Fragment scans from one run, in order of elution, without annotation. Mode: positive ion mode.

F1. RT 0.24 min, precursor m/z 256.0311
x=112.9633 y=24.6
x=120.0115 y=20.4
x=130.9040 y=24.2
x=135.0112 y=20.8
x=135.9980 y=24.2
x=140.9387 y=22.3
x=146.0301 y=24.2
x=153.0231 y=25.6
x=156.0989 y=31.3
x=186.9505 y=35.5
x=198.0185 y=23.7
x=198.9711 y=96.2
x=199.0747 y=21.3
x=202.0450 y=23.7
x=205.0089 y=23.7
x=213.0934 y=25.1
x=214.9520 y=100.0
x=215.9544 y=33.2
x=216.9568 y=22.3
x=216.9868 y=83.4
x=217.0843 y=23.2
x=217.9869 y=23.7
x=220.0100 y=26.1
x=222.0543 y=21.8
x=232.9650 y=46.0
x=234.9669 y=25.6
x=241.0022 y=22.8
x=253.0330 y=21.3

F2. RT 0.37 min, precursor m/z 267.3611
x=85.0819 y=71.2
x=104.9818 y=69.7
x=110.0697 y=77.3
x=120.0783 y=57.6
x=126.9529 y=68.2
x=128.9833 y=100.0
x=136.9208 y=69.7
x=137.0932 y=71.2
x=139.0525 y=71.2
x=145.0043 y=93.9
x=156.0890 y=51.5
x=174.9930 y=87.9
x=177.0071 y=56.1
x=182.0837 y=59.1
x=199.0351 y=48.5
x=204.0263 y=53.0
x=210.9971 y=53.0
x=216.1322 y=87.9
x=219.0153 y=57.6
x=221.0953 y=54.5
x=223.1118 y=65.1
x=225.0270 y=72.7
x=225.0509 y=78.8
x=226.9503 y=81.8
x=228.9511 y=56.1
x=234.9391 y=80.3
x=241.9536 y=83.3
x=248.1050 y=71.2

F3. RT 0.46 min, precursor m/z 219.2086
x=95.0586 y=100.0
x=110.9818 y=100.0
x=128.1079 y=55.4
x=133.1037 y=48.2
x=139.9621 y=23.2
x=146.0581 y=80.3
x=157.1074 y=83.9
x=160.0013 y=23.2
x=172.0391 y=57.1
x=172.9878 y=62.5
x=173.1317 y=60.7
x=176.1003 y=58.9
x=176.1267 y=71.4
x=177.9508 y=53.6
x=181.0780 y=64.3
x=185.0733 y=85.7
x=187.1663 y=19.6
x=199.0295 y=25.0
x=200.9909 y=58.9
x=201.0671 y=21.4
x=201.1197 y=96.4
x=204.0605 y=42.8
x=213.9700 y=28.6
x=217.1051 y=94.6
x=217.1544 y=53.6

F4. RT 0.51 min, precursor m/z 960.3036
x=191.0736 y=53.9
x=233.1490 y=53.9
x=280.1466 y=84.1
x=346.0420 y=65.1
x=369.1266 y=33.3
x=416.0816 y=58.7
x=420.9705 y=39.7
x=458.7622 y=41.3
x=503.8031 y=58.7
x=572.8988 y=53.9
x=604.9050 y=60.3
x=651.7814 y=50.8
x=652.8080 y=44.4
x=656.0198 y=33.3
x=662.9026 y=20.6
x=673.3174 y=100.0
x=681.7077 y=53.9
x=736.7923 y=71.4
x=768.2582 y=66.6
x=796.8676 y=22.2
x=800.6467 y=42.8
x=805.6993 y=23.8
x=823.5886 y=33.3
x=828.9994 y=33.3
x=839.7703 y=84.1
x=848.6620 y=55.6
x=957.9681 y=39.7
x=958.0173 y=65.1

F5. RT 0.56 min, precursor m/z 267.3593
x=110.0696 y=85.1
x=123.1149 y=73.1
x=125.0588 y=49.2
x=165.1616 y=73.1
x=173.1159 y=61.2
x=185.9757 y=71.6
x=220.9473 y=50.7
x=220.9680 y=46.3
x=223.8821 y=100.0
x=247.0998 y=64.2
x=265.1042 y=53.7
x=265.2467 y=59.7

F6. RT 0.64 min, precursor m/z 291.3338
x=76.8727 y=19.9
x=94.9887 y=17.0
x=105.1326 y=23.3
x=128.9357 y=21.6
x=142.1248 y=33.0
x=158.1190 y=19.3
x=160.0590 y=19.3
x=160.1338 y=100.0
x=161.1318 y=47.7
x=190.0764 y=24.4
x=199.0518 y=20.5
x=226.9441 y=21.6
x=244.1278 y=28.4
x=247.2029 y=15.9
x=250.9681 y=19.3
x=273.2174 y=6.2
x=289.1126 y=16.5

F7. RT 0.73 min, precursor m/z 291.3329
x=80.8716 y=52.9
x=102.0916 y=40.4
x=111.0425 y=38.5
x=137.1095 y=23.1
x=140.1104 y=23.1
x=158.1166 y=48.1
x=160.0616 y=47.1
x=160.1316 y=100.0
x=167.8653 y=52.9
x=179.0700 y=39.4
x=204.1371 y=33.6
x=209.7790 y=15.4
x=217.9761 y=48.1
x=231.1784 y=33.6
x=251.0724 y=34.6
x=251.1386 y=46.1
x=257.2421 y=43.3
x=273.2227 y=19.2
x=273.2491 y=42.3
x=277.1010 y=49.0

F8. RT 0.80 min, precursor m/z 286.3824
x=98.0934 y=74.6
x=181.1582 y=52.6
x=195.1716 y=62.7
x=206.1977 y=89.9
x=216.8582 y=91.6
x=224.1234 y=100.0
x=226.9622 y=98.3
x=229.1468 y=61.0
x=245.9563 y=66.1
x=249.2502 y=71.2
x=251.1606 y=72.9
x=259.0484 y=71.2
x=268.9539 y=54.2
x=284.2043 y=84.7
x=284.2983 y=40.7

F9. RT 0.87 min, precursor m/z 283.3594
x=95.0819 y=25.9
x=121.0899 y=60.4
x=151.9676 y=67.2
x=173.0742 y=100.0
x=195.1662 y=67.2
x=199.2036 y=51.7
x=209.2146 y=10.3
x=268.0053 y=75.9
x=281.1134 y=55.2

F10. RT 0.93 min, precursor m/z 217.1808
x=129.0419 y=70.7
x=129.9930 y=63.8
x=138.9703 y=91.4
x=154.9301 y=65.5
x=154.9549 y=65.5
x=155.9646 y=19.0
x=157.0799 y=65.5
x=175.9734 y=86.2
x=176.9276 y=87.9
x=176.9752 y=86.2
x=177.9825 y=56.9
x=189.0984 y=79.4
x=193.0108 y=100.0
x=194.9465 y=77.6
x=198.9704 y=50.0
x=199.1445 y=62.1
x=201.0331 y=62.1
x=212.9495 y=69.0

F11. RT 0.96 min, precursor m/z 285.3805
x=113.0604 y=83.4
x=118.0374 y=29.6
x=126.1002 y=50.0
x=129.1664 y=31.5
x=144.1000 y=87.1
x=153.1201 y=57.4
x=167.1417 y=50.0
x=173.0846 y=66.6
x=173.1448 y=85.2
x=199.1699 y=40.7
x=210.1972 y=100.0
x=215.1971 y=68.5
x=227.0553 y=68.5
x=243.9229 y=64.8
x=247.2375 y=79.6
x=256.0659 y=55.6
x=265.2469 y=64.8
x=270.0222 y=79.6

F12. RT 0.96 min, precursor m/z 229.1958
x=88.9668 y=29.5
x=116.0633 y=100.0
x=118.0806 y=27.9
x=124.9698 y=39.4
x=128.9561 y=14.8
x=133.0234 y=36.1
x=140.9572 y=27.1
x=145.9187 y=27.9
x=145.9451 y=22.9
x=154.9996 y=17.2
x=157.9841 y=24.6
x=165.9015 y=37.7
x=176.8907 y=35.3
x=183.1121 y=31.2
x=189.0247 y=10.7
x=193.0924 y=30.3
x=194.0724 y=50.0
x=204.9625 y=41.8
x=227.0853 y=38.5

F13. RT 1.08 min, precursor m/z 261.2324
x=116.9611 y=48.4
x=177.9455 y=61.3
x=199.0491 y=59.7
x=202.0303 y=53.2
x=222.1409 y=75.8
x=242.1578 y=69.4
x=244.0845 y=45.2
x=244.1156 y=100.0

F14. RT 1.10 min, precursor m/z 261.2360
x=115.0024 y=96.4
x=117.0084 y=10.7
x=128.9809 y=58.9
x=130.0498 y=87.5
x=132.1046 y=51.8
x=143.1151 y=55.3
x=144.1142 y=91.1
x=198.1069 y=73.2
x=219.0142 y=53.6
x=244.1154 y=100.0
x=245.0708 y=67.9
x=258.9875 y=17.9

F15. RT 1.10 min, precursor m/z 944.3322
x=184.0972 y=37.7
x=297.3582 y=54.7
x=500.9042 y=41.5
x=550.6911 y=45.3
x=586.1381 y=71.7
x=659.8731 y=71.7
x=690.0766 y=75.5
x=695.1141 y=64.2
x=715.1548 y=52.9
x=746.6929 y=64.2
x=759.3221 y=35.9
x=762.8792 y=66.0
x=775.8546 y=11.3
x=788.7326 y=67.9
x=820.0632 y=84.9
x=842.9041 y=58.5
x=850.3669 y=100.0

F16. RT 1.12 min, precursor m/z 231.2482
x=117.0773 y=56.7
x=118.0784 y=61.2
x=127.8266 y=56.7
x=128.9539 y=61.2
x=141.0753 y=64.2
x=143.1009 y=67.2
x=144.9540 y=56.7
x=147.9277 y=80.6
x=150.8852 y=55.2
x=163.9696 y=50.8
x=169.0430 y=61.2
x=173.1369 y=59.7
x=174.0466 y=77.6
x=175.1509 y=52.3
x=183.1148 y=67.2
x=185.1166 y=61.2
x=185.1709 y=70.2
x=185.2249 y=52.3
x=186.9539 y=77.6
x=189.1313 y=73.1
x=190.9582 y=50.8
x=195.0938 y=64.2
x=199.0323 y=58.2
x=201.9936 y=100.0
x=203.0668 y=61.2
x=213.1819 y=52.3
x=216.1410 y=53.7
x=229.1077 y=52.3

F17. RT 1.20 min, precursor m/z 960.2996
x=369.9566 y=95.2
x=397.0852 y=34.2
x=455.9834 y=53.7
x=554.8454 y=100.0
x=590.0999 y=14.6
x=667.6293 y=73.1
x=686.6885 y=63.4
x=689.7944 y=46.3
x=790.9695 y=31.7
x=808.7350 y=46.3
x=820.8327 y=75.6
x=821.8934 y=34.2
x=826.9210 y=78.1
x=832.0098 y=46.3
x=873.3704 y=95.2
x=894.5490 y=90.2
x=956.2198 y=82.9

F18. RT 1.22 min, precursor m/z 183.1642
x=97.9811 y=11.8
x=102.9287 y=21.8
x=126.8879 y=16.6
x=139.9643 y=14.4
x=141.9544 y=100.0
x=145.9282 y=21.8
x=163.0409 y=14.8
x=181.0713 y=37.1

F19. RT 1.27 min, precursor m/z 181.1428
x=83.9277 y=45.7
x=95.0761 y=37.9
x=97.9632 y=81.0
x=98.0914 y=10.3
x=119.9714 y=44.8
x=124.0484 y=43.9
x=139.0361 y=37.1
x=141.9547 y=100.0
x=141.9749 y=21.6
x=142.9570 y=37.1
x=158.0891 y=49.1
x=165.0543 y=20.7
x=172.8700 y=27.6
x=179.0620 y=47.4

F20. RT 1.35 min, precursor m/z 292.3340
x=132.0270 y=10.7
x=134.9628 y=24.5
x=148.0222 y=16.8
x=160.0970 y=7.1
x=160.1311 y=100.0
x=161.0526 y=16.8
x=189.0411 y=22.4
x=189.1204 y=19.4
x=213.8711 y=19.4
x=273.1965 y=24.5

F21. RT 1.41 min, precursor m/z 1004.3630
x=196.0121 y=15.0
x=307.2769 y=4.3
x=550.2432 y=31.4
x=628.7233 y=27.9
x=630.3508 y=19.3
x=667.6758 y=43.6
x=702.8054 y=27.9
x=785.7461 y=8.6
x=817.9509 y=11.4
x=823.7658 y=22.9
x=855.6790 y=24.3
x=864.9703 y=22.9
x=875.0121 y=17.9
x=889.0113 y=26.4
x=899.4061 y=21.4
x=900.6776 y=20.0
x=904.8027 y=9.3
x=908.6433 y=15.0
x=912.3358 y=26.4
x=942.4077 y=25.0
x=943.4648 y=17.9
x=943.9874 y=100.0
x=944.0944 y=32.9
x=944.9900 y=55.0
x=945.9784 y=16.4
x=946.0212 y=14.3
x=946.1069 y=19.3
x=946.9762 y=15.7

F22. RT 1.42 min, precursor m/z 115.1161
x=96.0759 y=64.6
x=98.0618 y=72.9
x=113.0244 y=100.0

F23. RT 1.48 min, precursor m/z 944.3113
x=125.8366 y=54.2
x=430.0372 y=100.0
x=442.7646 y=66.7
x=481.2396 y=64.6
x=570.2682 y=41.7
x=662.8311 y=52.1
x=666.9665 y=91.7
x=756.9228 y=85.4
x=768.7990 y=56.3
x=832.1077 y=37.5
x=866.7971 y=27.1

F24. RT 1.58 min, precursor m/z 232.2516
x=113.9593 y=31.4
x=117.9618 y=94.1
x=128.9855 y=74.5
x=133.1037 y=58.8
x=136.0027 y=100.0
x=152.9454 y=78.5
x=158.9610 y=60.8
x=174.9878 y=37.3
x=179.1074 y=92.2
x=185.1654 y=56.9
x=191.0765 y=68.6
x=197.0443 y=64.7
x=201.8947 y=86.3
x=213.1065 y=76.5
x=214.9521 y=11.8

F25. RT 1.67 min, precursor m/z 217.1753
x=104.0563 y=100.0
x=113.9636 y=100.0
x=132.0019 y=80.0
x=174.9852 y=94.0
x=215.0514 y=54.0

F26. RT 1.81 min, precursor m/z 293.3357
x=117.0688 y=20.6
x=123.0400 y=49.7
x=136.0747 y=25.7
x=139.0375 y=58.3
x=140.0351 y=21.7
x=142.1168 y=24.6
x=144.1144 y=20.6
x=155.9549 y=30.3
x=160.1313 y=68.0
x=161.0501 y=21.7
x=165.0544 y=24.6
x=166.0503 y=26.9
x=166.0823 y=23.4
x=228.0699 y=25.2
x=229.1379 y=28.6
x=234.0221 y=24.0
x=235.1619 y=21.7
x=238.0051 y=34.3
x=254.0577 y=29.1
x=272.8777 y=24.6
x=273.0746 y=24.0
x=273.2091 y=100.0
x=273.2460 y=23.4
x=274.1051 y=25.7
x=274.2171 y=44.6
x=284.1476 y=37.7
x=291.0858 y=77.7
x=291.2314 y=30.3

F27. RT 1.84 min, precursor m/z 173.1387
x=91.0471 y=27.3
x=114.0889 y=87.2
x=116.9719 y=36.4
x=132.1070 y=94.5
x=139.9785 y=38.2
x=149.0334 y=100.0
x=154.9649 y=63.6

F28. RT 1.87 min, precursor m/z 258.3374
x=76.9949 y=50.0
x=96.1110 y=30.4
x=123.9465 y=62.5
x=142.9272 y=55.4
x=166.0476 y=35.7
x=206.0178 y=78.6
x=211.2051 y=73.2
x=215.9801 y=73.2
x=218.0084 y=82.1
x=228.0938 y=100.0
x=230.0241 y=60.7
x=230.0875 y=37.5
x=239.1513 y=78.6
x=255.8780 y=96.4
x=256.2633 y=57.1

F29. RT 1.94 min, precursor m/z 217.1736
x=130.0612 y=45.8
x=144.0801 y=100.0
x=145.0786 y=60.3
x=156.0865 y=66.3
x=159.0287 y=50.6
x=174.9904 y=55.4
x=183.0918 y=39.8
x=186.9295 y=36.2
x=215.0454 y=49.4
x=215.0921 y=43.4

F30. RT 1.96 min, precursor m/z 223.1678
x=114.8873 y=21.3
x=117.1204 y=3.7
x=126.9641 y=17.5
x=139.9668 y=35.6
x=141.0872 y=28.8
x=141.9555 y=100.0
x=142.8749 y=34.4
x=157.9666 y=27.5
x=161.0955 y=20.0
x=178.0570 y=26.9
x=178.9848 y=16.9
x=200.9712 y=25.0
x=206.9185 y=19.4
x=207.0645 y=26.2
x=217.8146 y=8.7
x=221.0805 y=25.6

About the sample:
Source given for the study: Homo sapiens
MS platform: maXis
Data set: 3D molecular analysis of skin surface -man -Woman. MS/MS Data
